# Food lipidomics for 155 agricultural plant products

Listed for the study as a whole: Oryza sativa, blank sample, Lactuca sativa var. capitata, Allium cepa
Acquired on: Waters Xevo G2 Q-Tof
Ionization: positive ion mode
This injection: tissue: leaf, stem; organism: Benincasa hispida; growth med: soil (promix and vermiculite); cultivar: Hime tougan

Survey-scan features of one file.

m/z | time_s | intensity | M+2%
787.585 | 425 | 4.3e2 | -
391.282 | 425 | 1.6e3 | -
733.710 | 425 | 1.5e3 | -
747.606 | 425 | 1.3e3 | -
1011.854 | 425 | 7.8e2 | -
780.534 | 425 | 7.3e2 | -
1468.960 | 425 | 6.4e2 | -
183.150 | 425 | 5.4e2 | -
1449.973 | 425 | 4.8e2 | -
905.542 | 425 | 4.5e2 | -
715.515 | 425 | 3.2e2 | -
759.564 | 427 | 8.6e2 | -
596.495 | 427 | 6.9e2 | -
898.713 | 427 | 5.3e2 | -
395.386 | 427 | 4.7e2 | -
709.693 | 427 | 4.2e2 | -
1468.021 | 428 | 1.8e3 | -
882.700 | 428 | 1.5e3 | -
841.680 | 428 | 1.5e3 | -
929.735 | 428 | 1.2e3 | -
928.748 | 428 | 1.2e3 | -
841.706 | 428 | 8.1e2 | -
842.694 | 428 | 6.6e2 | -
888.758 | 428 | 6.4e2 | -
156.137 | 428 | 6.0e2 | -
783.579 | 428 | 5.9e2 | -
710.691 | 428 | 5.8e2 | -
177.165 | 428 | 4.6e2 | -
724.726 | 428 | 4.5e2 | -
865.736 | 428 | 4.3e2 | -
869.688 | 428 | 3.9e2 | -
301.212 | 428 | 3.5e2 | -
787.452 | 429 | 1.0e3 | -
690.515 | 429 | 9.8e2 | -
817.606 | 429 | 8.8e2 | -
155.119 | 429 | 5.8e2 | -
327.305 | 429 | 5.6e2 | -
924.722 | 429 | 5.1e2 | -
868.702 | 429 | 4.6e2 | -
543.492 | 429 | 3.7e2 | -
